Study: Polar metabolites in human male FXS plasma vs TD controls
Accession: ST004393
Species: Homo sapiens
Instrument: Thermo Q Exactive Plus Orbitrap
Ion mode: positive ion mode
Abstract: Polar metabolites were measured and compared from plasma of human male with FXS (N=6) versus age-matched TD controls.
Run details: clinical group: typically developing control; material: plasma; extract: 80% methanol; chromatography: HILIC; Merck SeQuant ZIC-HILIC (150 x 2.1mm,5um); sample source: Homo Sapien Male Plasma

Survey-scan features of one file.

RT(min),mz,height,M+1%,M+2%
6.77,170.092,7.6e7,8,-
6.77,116.067,1.5e6,-,-
6.77,123.044,1.3e6,-,-
6.77,203.139,1.1e6,13,-
6.77,171.090,8.3e5,10,-
6.77,189.123,7.5e5,-,-
6.77,116.076,7.4e5,-,-
6.79,136.076,3.5e6,9,-
6.79,109.076,8.2e5,-,-
6.79,147.044,8.0e5,12,-
6.79,188.101,6.0e5,-,-
6.81,182.081,9.2e6,10,-
6.81,165.054,2.8e6,12,-
6.81,205.118,1.5e6,-,-
6.84,121.087,2.8e6,-,-
6.84,119.049,7.8e5,-,-
6.84,241.154,7.1e5,12,-
6.86,138.102,4.1e6,-,-
6.86,126.103,4.0e6,7,-
6.86,143.081,3.3e6,9,-
6.86,95.061,1.4e6,8,-
6.86,97.076,7.3e5,-,-
6.89,125.071,5.2e6,6,-
6.89,113.107,4.0e6,-,-
6.89,87.092,1.5e6,-,-
6.89,194.117,1.5e6,-,-
6.89,111.092,1.2e6,7,-
6.89,154.134,5.8e5,-,-
6.91,140.118,2.0e6,-,-
6.91,249.108,1.6e6,8,-
6.93,122.081,1.3e7,4,-
6.93,88.076,8.9e6,5,-
6.93,105.102,8.2e6,5,-
6.93,104.118,2.7e6,-,-
6.96,229.154,7.5e6,14,-
6.96,129.102,1.5e6,-,-
6.96,111.092,1.3e6,6,-
6.98,233.124,1.1e6,-,-
7.03,74.097,7.2e6,7,-
7.03,162.093,6.3e5,-,-
7.05,123.040,9.5e5,-,-
7.10,162.112,6.6e8,8,1
7.10,104.107,3.9e6,-,-
7.10,102.092,1.8e6,7,-
7.10,103.039,9.8e5,-,-
7.12,163.109,2.5e6,-,-
7.12,127.087,1.1e6,12,-
7.12,212.999,5.7e5,-,-
7.15,105.102,6.5e6,-,-
7.15,162.119,4.3e6,-,-
7.15,162.180,6.9e5,-,-
7.15,162.125,5.6e5,-,-
7.17,146.117,2.2e7,8,-
7.17,160.133,1.5e7,7,7
7.19,124.087,2.6e6,-,-
7.19,162.123,6.5e5,-,-
7.22,175.108,1.2e6,-,-
7.27,113.107,3.9e6,-,-
7.27,90.092,1.1e6,-,-
7.29,104.071,2.6e6,5,-
7.29,144.102,1.5e6,-,-
7.31,123.055,4.3e6,-,-
7.31,138.102,2.2e6,-,-
7.31,126.103,1.0e6,-,-
7.34,125.071,1.7e6,-,-
7.34,116.071,1.5e6,-,-
7.36,74.097,7.2e6,-,-
7.36,123.055,5.0e6,-,-
7.36,168.069,1.0e6,-,-
7.36,252.144,8.8e5,12,7
7.38,276.144,1.2e6,13,-
7.38,126.103,8.8e5,-,-
7.41,191.102,7.4e6,8,-
7.41,194.102,3.7e6,10,-
7.46,235.092,1.5e7,8,1
7.46,203.139,9.2e5,-,-
7.53,212.095,3.7e7,7,4
7.53,90.055,1.0e6,-,-
7.53,158.154,6.7e5,11,-
7.55,111.092,1.2e6,-,-
7.55,189.123,7.1e5,-,-
7.55,239.106,6.1e5,-,-
7.57,178.122,7.8e6,-,-
7.60,118.086,2.1e7,-,-
7.60,136.062,9.1e6,-,-
7.60,269.107,9.6e5,10,-
7.60,205.068,7.5e5,-,-
7.60,252.107,6.9e5,-,-
7.65,205.082,9.9e5,6,-
7.65,249.108,9.9e5,13,-
7.67,74.097,6.6e6,-,-
7.67,87.092,1.4e6,-,-
7.67,111.092,1.3e6,-,-
7.67,115.123,6.5e5,-,-
7.69,104.107,4.0e6,-,-
7.69,140.118,2.8e6,8,-
7.69,138.102,2.6e6,-,-
7.69,126.103,1.7e6,-,-
7.69,213.123,7.7e5,-,-
7.72,90.092,1.3e6,-,-
7.72,132.077,1.2e6,-,-
7.72,250.093,6.9e5,-,-
7.74,122.081,9.5e6,-,-
7.77,120.066,1.3e7,4,-
7.77,74.061,3.2e6,-,-
7.77,156.042,8.1e5,-,-
7.79,102.055,3.0e6,4,-
7.79,72.081,1.7e6,-,-
7.79,141.102,1.1e6,-,-
7.81,250.051,2.7e6,9,-
7.81,87.092,2.4e6,6,-
7.81,127.087,1.6e6,10,-
7.81,157.074,1.3e6,-,-
7.81,212.139,9.2e5,-,-
7.81,318.129,6.1e5,-,-
7.81,144.113,6.1e5,-,-
7.81,231.134,6.1e5,-,-
7.84,156.077,1.1e8,7,1
7.84,88.076,1.1e7,-,-
7.84,111.055,6.2e6,6,-
7.84,162.097,4.6e6,-,-
7.84,95.061,2.5e6,-,-
7.84,83.061,2.3e6,-,-
7.84,112.087,1.4e6,-,-
7.86,110.071,3.7e7,5,-
7.86,104.118,4.4e6,7,-
7.86,133.074,1.7e6,-,-
7.86,93.045,1.4e6,-,-
7.88,178.058,7.2e6,6,-
7.88,106.086,4.6e6,6,-
7.88,123.055,3.3e6,-,-
7.88,115.088,1.3e6,-,-
7.91,138.102,2.7e6,-,-
7.91,124.087,2.1e6,-,-
7.91,220.108,1.2e6,-,-
7.91,166.097,1.1e6,-,-
7.91,238.118,6.3e5,-,-
7.91,89.079,5.5e5,-,-
7.93,87.092,2.6e6,-,-
7.93,203.175,1.0e6,-,-
7.98,132.077,3.5e8,0,1
7.98,133.080,1.6e7,2,-
7.98,114.066,1.4e7,4,-
7.98,258.110,5.7e6,8,-
7.98,133.074,3.9e6,5,-
7.98,136.048,3.4e6,-,-
7.98,154.059,2.8e6,-,-
7.98,140.118,2.6e6,-,-
7.98,170.032,1.9e6,-,-
7.98,280.092,1.5e6,9,-
7.98,156.042,1.5e6,-,-
7.98,202.097,1.1e6,-,-
7.98,152.022,8.3e5,-,-
7.98,263.146,6.5e5,-,-
7.98,343.164,6.2e5,-,-
8.00,90.055,1.5e7,3,-
8.00,152.118,1.2e6,-,-
8.00,140.068,8.0e5,-,-
8.00,84.045,7.5e5,-,-
8.03,132.081,1.7e6,-,-
8.03,203.052,1.5e6,-,-
8.03,229.129,5.4e5,-,-
8.05,83.061,9.8e6,5,-
8.05,309.129,1.2e6,12,-
8.05,979.719,5.7e5,-,-
8.07,129.066,6.9e7,6,-
8.07,104.107,5.7e6,-,-
8.07,234.077,5.4e6,8,4
8.07,72.081,1.9e6,-,-
8.07,126.022,1.1e6,-,-
8.07,177.087,9.8e5,-,-
8.07,177.102,7.7e5,-,-
8.07,331.111,7.3e5,-,-
8.10,84.045,1.3e7,-,-
8.10,230.150,8.0e5,-,-
8.10,280.186,7.7e5,-,-
8.10,230.095,5.7e5,-,-
8.10,146.165,5.3e5,-,-
8.12,105.102,9.9e6,5,-
8.12,169.058,9.8e6,7,-
8.12,104.118,5.0e6,-,-
8.12,151.048,2.2e6,5,-
8.12,152.032,1.2e6,-,-
8.12,195.113,1.2e6,13,-
8.12,217.129,8.5e5,-,-
8.14,114.103,7.7e5,-,-
8.17,101.071,3.2e6,-,-
8.17,229.118,2.5e6,9,-
8.17,130.045,8.1e5,-,-
8.19,126.022,5.5e6,2,-
8.19,104.107,3.5e6,-,-
8.19,153.066,1.0e6,-,-
8.19,194.129,7.5e5,-,-
8.19,211.107,7.3e5,-,-
8.19,131.047,7.1e5,-,-
8.19,133.061,6.1e5,-,-
8.21,130.050,1.5e8,6,1
8.21,147.076,1.5e8,0,1
8.21,84.045,3.6e7,5,-
8.21,148.080,7.8e6,2,-
8.21,171.076,3.3e6,10,-
8.21,86.060,2.0e6,-,-
8.21,148.073,1.0e6,-,-
8.21,102.055,9.4e5,-,-
8.21,103.087,6.3e5,-,-
8.24,146.081,8.1e5,-,-
8.26,131.053,6.9e6,3,-
8.26,123.055,3.7e6,-,-
8.26,147.071,8.6e5,-,-
8.26,123.040,8.2e5,-,-
8.26,146.092,7.2e5,-,-
8.26,130.046,5.4e5,-,-
8.29,365.105,3.1e6,13,-
8.29,239.063,7.1e5,-,-
8.33,133.061,2.6e6,5,-
8.33,140.118,1.4e6,-,-
8.36,217.082,8.3e6,10,1
8.36,74.097,6.5e6,-,-
8.36,104.107,2.0e6,-,-
8.38,136.062,4.3e6,-,-
8.38,189.087,1.6e6,8,-
8.43,90.055,1.9e6,-,-
8.43,346.020,1.8e6,12,-
8.45,132.065,4.1e6,-,-
8.45,73.274,6.5e5,-,-
8.50,293.120,1.1e6,-,-
8.50,102.054,5.5e5,-,-
8.52,139.018,2.4e6,-,-
8.52,97.992,1.6e6,-,-
8.52,328.081,1.3e6,18,-
8.52,515.036,7.6e5,48,-
8.52,359.023,6.4e5,-,-
8.52,226.026,5.6e5,-,-
8.55,331.044,2.4e8,10,2
8.55,661.081,3.5e7,21,5
8.55,372.071,1.7e7,12,3
8.55,132.065,6.2e6,5,-
8.55,349.055,6.0e6,12,3
8.55,335.037,5.6e6,9,-
8.55,826.100,1.9e6,54,-
8.55,287.055,1.9e6,12,-
8.55,73.453,1.8e6,-,-
8.55,991.118,1.5e6,41,-
8.55,665.074,1.4e6,26,-
8.55,410.018,9.9e5,-,-
8.55,350.018,8.2e5,-,-
8.57,293.097,4.4e8,11,2
8.57,160.060,1.5e7,6,-
8.57,315.067,1.3e7,18,13
8.57,496.063,9.6e6,46,-
8.57,645.104,2.8e6,35,20
8.57,247.092,1.8e6,12,-
8.57,661.582,1.1e6,-,-
8.57,73.274,8.7e5,-,-
8.57,498.059,7.5e5,31,-
8.57,114.055,6.4e5,-,-
8.57,310.071,5.6e5,-,-
8.59,353.026,1.4e6,10,-
8.59,102.054,5.7e5,-,-
8.62,371.074,1.5e6,-,-
8.64,106.050,1.6e6,-,-
8.64,118.061,1.5e6,-,-
8.64,436.087,6.6e5,-,-
8.66,148.060,2.7e6,-,-
8.71,315.079,1.5e7,11,2
8.71,118.061,2.9e6,4,-
8.76,647.093,9.9e5,22,-
8.80,317.056,2.5e7,10,2
8.80,159.076,7.2e6,7,-
8.80,176.103,6.7e6,7,-
8.80,184.073,1.1e6,7,-
8.80,113.071,8.4e5,-,-
8.83,355.011,4.0e6,11,57
8.83,359.006,1.4e6,12,-
8.88,123.055,3.8e6,-,-
8.95,346.009,1.0e6,-,-
8.95,350.015,9.3e5,-,-
8.95,349.017,7.6e5,-,-
8.97,88.076,6.2e6,-,-
8.97,74.097,6.1e6,-,-
9.00,105.102,5.8e6,-,-
9.04,276.119,2.0e6,10,-
9.07,298.052,9.2e5,11,-
9.07,156.077,7.5e5,-,-
9.12,114.066,8.2e5,-,-
9.16,127.087,6.4e5,-,-
9.28,241.031,4.3e6,6,9
9.28,263.013,7.4e5,-,-
9.33,126.103,6.8e5,-,-
9.36,74.097,6.3e6,-,-
9.40,105.102,1.2e7,-,-
9.45,126.103,6.3e5,-,-
9.64,105.102,1.3e7,-,-
9.64,87.092,1.4e6,-,-
9.64,140.118,1.2e6,-,-
9.64,126.103,6.9e5,-,-
9.64,114.103,6.6e5,-,-
9.64,127.087,6.0e5,10,-
9.64,70.066,5.4e5,-,-
9.67,74.097,6.9e6,-,-
9.67,104.118,2.4e6,-,-
9.67,89.079,6.1e5,-,-
9.74,104.107,7.8e6,-,-
9.79,88.076,1.3e7,-,-
9.81,106.106,6.3e5,-,-
9.84,123.055,3.9e6,-,-
9.88,126.103,7.3e5,-,-
9.91,104.107,3.9e7,0,-
9.91,105.110,2.2e6,4,-
9.91,317.056,8.2e5,11,-
9.91,127.087,6.2e5,-,-
9.96,104.118,1.7e6,-,-
10.37,175.144,1.5e6,10,-
10.58,203.150,4.0e6,9,-
10.61,105.102,1.1e7,-,-
10.73,123.055,3.6e6,-,-
10.82,123.055,4.3e6,-,-
10.85,293.097,2.7e6,11,-
11.09,105.102,8.8e6,-,-
11.13,88.076,9.9e6,-,-
11.23,105.102,9.6e6,-,-
11.30,189.160,1.7e6,9,-
11.47,74.097,6.1e6,-,-
11.47,116.071,3.6e6,6,-
11.47,133.097,3.4e6,5,-
11.50,127.087,5.3e5,-,-
11.52,115.087,1.5e6,-,-
11.54,88.076,1.2e7,-,-
11.66,127.087,5.4e5,-,-
11.88,130.086,1.3e6,7,-
11.91,161.128,6.6e6,7,-
12.03,105.102,1.1e7,-,-
12.05,74.097,6.7e6,-,-
12.07,88.076,1.1e7,-,-
12.51,88.076,1.1e7,-,-
12.51,130.086,9.5e6,6,-
12.51,127.087,5.6e5,-,-
12.53,147.113,1.3e7,7,-
12.53,74.097,6.8e6,-,-
12.53,84.081,4.5e6,6,-
12.53,191.102,5.6e5,-,-
12.56,129.102,7.9e5,-,-
12.60,88.076,1.2e7,-,-
12.60,104.118,2.5e6,-,-
12.60,137.071,5.9e5,-,-
12.77,105.102,1.0e7,-,-
12.80,74.097,7.1e6,-,-
12.89,88.076,1.1e7,-,-
13.04,74.097,6.6e6,-,-
13.06,175.119,3.8e7,6,-
13.06,181.139,1.2e6,-,-
13.09,88.076,1.0e7,-,-
13.13,88.076,1.0e7,-,-
13.16,130.097,5.4e5,-,-
13.18,74.097,7.3e6,-,-
13.18,113.107,3.7e6,-,-
13.18,127.087,5.4e5,-,-
13.30,88.076,9.0e6,-,-
13.30,112.087,9.0e5,6,-
13.54,189.134,1.2e6,8,-
13.74,127.087,5.4e5,-,-
13.98,74.097,6.9e6,-,-
14.24,88.076,1.1e7,-,-
14.37,127.087,5.5e5,-,-
14.41,74.097,6.9e6,-,-
14.49,74.097,7.5e6,-,-
14.68,74.097,7.7e6,-,-
14.75,127.087,5.4e5,-,-
14.78,123.055,5.6e6,-,-
15.16,74.097,8.1e6,-,-
15.26,127.087,5.4e5,-,-
15.40,74.097,8.4e6,-,-
15.43,127.087,5.4e5,-,-
15.45,88.076,1.0e7,-,-
15.48,123.055,5.8e6,-,-
15.50,113.107,3.3e6,-,-
15.57,127.087,5.7e5,-,-
15.77,74.097,7.4e6,-,-
15.81,74.097,8.0e6,-,-
15.98,88.076,1.0e7,-,-
16.06,74.097,8.6e6,-,-
16.08,88.076,1.0e7,-,-
16.13,127.087,5.8e5,-,-
